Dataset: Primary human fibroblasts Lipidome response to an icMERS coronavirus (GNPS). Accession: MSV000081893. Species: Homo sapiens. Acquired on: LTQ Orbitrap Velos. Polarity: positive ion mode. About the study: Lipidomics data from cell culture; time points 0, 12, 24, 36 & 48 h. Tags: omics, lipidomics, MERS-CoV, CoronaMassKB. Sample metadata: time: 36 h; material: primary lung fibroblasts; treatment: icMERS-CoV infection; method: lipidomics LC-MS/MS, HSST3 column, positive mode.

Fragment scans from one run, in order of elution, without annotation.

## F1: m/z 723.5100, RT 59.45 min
106.8894 | 5 / 133.0855 | 12 / 146.9814 | 34 / 184.0727 | 100 / 185.0761 | 28 / 186.0766 | 16 / 219.1744 | 4 / 247.2041 | 4 / 291.2315 | 6 / 292.2375 | 4 / 495.2609 | 5 / 496.2688 | 5 / 552.3269 | 11 / 577.5167 | 11 / 599.4984 | 10 / 603.5342 | 4 / 608.3948 | 12

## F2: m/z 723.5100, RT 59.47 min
184.1129 | 19 / 184.9942 | 6 / 483.4227 | 5 / 533.5256 | 8 / 577.6600 | 8 / 598.7174 | 7 / 599.6521 | 100 / 608.5234 | 7 / 625.7003 | 24 / 646.1991 | 6 / 661.6831 | 5 / 663.6016 | 30 / 664.6180 | 71 / 665.7014 | 14 / 688.6951 | 5 / 704.7601 | 18 / 705.6766 | 80 / 706.6700 | 72

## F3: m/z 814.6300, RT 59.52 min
184.0298 | 100 / 629.6374 | 52 / 752.8655 | 4 / 754.7747 | 6 / 755.6973 | 14 / 756.7186 | 5 / 771.6313 | 8 / 796.7823 | 19

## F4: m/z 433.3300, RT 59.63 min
98.9839 | 100 / 149.0228 | 4 / 208.9523 | 26 / 210.9493 | 36 / 320.9179 | 8

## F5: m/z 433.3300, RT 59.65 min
127.0771 | 26 / 141.0852 | 26 / 149.0354 | 10 / 209.0661 | 8 / 210.8769 | 10 / 275.2962 | 45 / 289.2244 | 48 / 293.2433 | 15 / 307.2767 | 13 / 319.0852 | 18 / 320.9990 | 100 / 321.9649 | 9 / 322.9709 | 61 / 345.1705 | 6 / 387.4169 | 6 / 397.3557 | 7 / 415.4177 | 36 / 416.3181 | 22

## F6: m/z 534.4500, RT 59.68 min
109.1016 | 19 / 110.9970 | 11 / 133.0834 | 10 / 144.8479 | 15 / 148.1203 | 12 / 184.0704 | 15 / 237.0730 | 12 / 295.7146 | 12 / 327.7981 | 12 / 355.0546 | 12 / 380.4003 | 11 / 393.7725 | 11 / 515.5521 | 11 / 516.4290 | 9 / 516.4514 | 10 / 519.0546 | 12 / 534.4531 | 100

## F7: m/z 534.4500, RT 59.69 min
265.0131 | 6 / 346.2732 | 5 / 351.3287 | 5 / 373.1539 | 5 / 385.4461 | 8 / 403.3701 | 5 / 404.2823 | 8 / 406.4244 | 5 / 440.3999 | 4 / 447.4278 | 7 / 449.2437 | 7 / 458.5221 | 6 / 476.5486 | 7 / 488.9601 | 5 / 516.5805 | 100 / 517.4234 | 76 / 518.2604 | 9 / 525.6597 | 17

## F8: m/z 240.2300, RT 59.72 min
100.1044 | 27 / 141.1797 | 10 / 164.2006 | 13 / 168.2007 | 5 / 180.1703 | 8 / 181.1794 | 100 / 222.2708 | 30 / 223.1380 | 17

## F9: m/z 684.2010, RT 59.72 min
149.0443 | 44 / 167.0549 | 15 / 221.0834 | 35 / 223.0628 | 6 / 225.0420 | 38 / 239.0940 | 23 / 266.9983 | 5 / 281.0503 | 13 / 285.0087 | 38 / 299.0608 | 21 / 324.9854 | 9 / 341.0166 | 45 / 355.0687 | 29 / 359.0274 | 100 / 400.9827 | 11 / 418.9935 | 9 / 429.0892 | 5 / 552.6057 | 14

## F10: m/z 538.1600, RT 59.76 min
281.2921 | 31 / 282.2640 | 14 / 283.1234 | 8 / 299.3297 | 7 / 505.2234 | 31 / 521.1624 | 100

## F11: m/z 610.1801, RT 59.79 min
149.0445 | 17 / 167.0550 | 5 / 221.0836 | 25 / 239.0942 | 16 / 281.0504 | 12 / 285.0089 | 30 / 299.0610 | 22 / 344.9754 | 5 / 355.0690 | 100 / 400.9836 | 10 / 415.0354 | 10 / 418.9940 | 7

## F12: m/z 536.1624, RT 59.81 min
149.0444 | 47 / 167.0549 | 15 / 221.0835 | 10 / 223.0628 | 9 / 239.0939 | 6 / 281.0504 | 56 / 299.0609 | 100 / 326.9640 | 5 / 341.0168 | 7 / 344.9751 | 20 / 359.0275 | 17 / 415.0352 | 44
